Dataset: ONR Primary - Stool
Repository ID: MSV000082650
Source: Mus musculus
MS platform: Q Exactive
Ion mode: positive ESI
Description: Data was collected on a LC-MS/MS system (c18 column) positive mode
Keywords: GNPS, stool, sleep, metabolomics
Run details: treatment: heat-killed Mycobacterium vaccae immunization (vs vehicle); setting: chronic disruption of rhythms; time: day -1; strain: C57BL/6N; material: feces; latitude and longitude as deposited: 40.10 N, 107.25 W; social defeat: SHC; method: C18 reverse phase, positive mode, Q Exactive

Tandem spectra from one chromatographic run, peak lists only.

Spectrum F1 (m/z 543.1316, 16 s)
mz,intensity
78.030,2
83.078,2
243.019,2
381.078,11
485.300,11
512.050,3
543.131,100

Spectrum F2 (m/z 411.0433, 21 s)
mz,intensity
98.975,52
116.986,34
143.001,53
158.996,39
161.013,51
205.002,66
223.013,33
248.992,71
267.001,51
291.002,100

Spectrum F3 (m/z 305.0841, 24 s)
mz,intensity
63.920,4
171.011,5
174.039,5
305.084,100

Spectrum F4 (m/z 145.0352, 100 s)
mz,intensity
84.960,13
97.008,10
117.070,10
121.966,3
122.019,100

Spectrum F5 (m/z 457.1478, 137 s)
mz,intensity
91.912,4
156.078,3
174.984,3
263.052,13
279.083,5
295.078,100

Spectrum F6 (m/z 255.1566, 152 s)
mz,intensity
58.017,6
84.960,10
158.928,8
232.927,24
255.156,100

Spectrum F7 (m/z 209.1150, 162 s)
mz,intensity
54.020,5
73.021,6
149.060,12
191.070,7
209.115,100

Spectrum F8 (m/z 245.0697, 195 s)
mz,intensity
59.937,6
189.045,7
198.185,29
227.060,39
245.069,100

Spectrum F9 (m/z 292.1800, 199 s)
mz,intensity
52.772,5
74.111,5
84.269,5
90.742,5
136.062,73
234.597,6
244.053,6
267.338,6
292.177,100

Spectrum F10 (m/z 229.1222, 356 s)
mz,intensity
103.857,4
229.122,100

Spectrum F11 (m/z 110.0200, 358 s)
mz,intensity
67.055,11
72.937,8
77.999,7
81.070,3
87.004,100
90.948,6
96.009,15

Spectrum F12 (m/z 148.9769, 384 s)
mz,intensity
93.070,100
105.033,49
107.060,50
107.086,84
121.028,94
121.102,85

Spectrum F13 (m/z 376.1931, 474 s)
mz,intensity
51.013,5
105.945,6
108.031,6
333.149,13
335.166,100

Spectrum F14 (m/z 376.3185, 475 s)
mz,intensity
72.017,4
335.167,35
349.067,5
376.318,100

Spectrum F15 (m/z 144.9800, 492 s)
mz,intensity
62.929,18
103.955,15
121.966,100
144.982,3

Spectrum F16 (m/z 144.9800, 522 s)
mz,intensity
62.929,20
103.955,15
121.966,100
144.982,4

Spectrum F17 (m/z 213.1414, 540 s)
mz,intensity
81.048,5
88.076,6
90.903,6
129.048,6
131.930,35
145.042,10
149.940,100
172.956,11
195.131,7
213.141,42

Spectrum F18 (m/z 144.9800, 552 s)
mz,intensity
62.929,18
103.955,15
121.966,100
144.982,4

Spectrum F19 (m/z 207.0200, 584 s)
mz,intensity
59.999,4
98.131,4
99.038,4
115.964,100
133.903,4
133.975,34
165.991,7
184.001,11

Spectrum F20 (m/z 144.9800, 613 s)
mz,intensity
62.929,17
103.955,21
108.036,4
120.965,4
121.966,100

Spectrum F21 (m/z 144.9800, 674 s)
mz,intensity
62.929,20
103.956,11
121.966,100
144.982,3

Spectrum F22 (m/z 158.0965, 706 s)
mz,intensity
62.929,7
90.977,39
102.091,2
117.959,3
121.966,13
135.982,34
139.069,3
140.070,2
148.977,1
158.096,100

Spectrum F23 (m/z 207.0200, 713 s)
mz,intensity
113.964,2
115.964,100
116.972,4
124.087,4
133.974,33
148.087,3
156.990,4
165.113,6
165.991,8
184.001,11
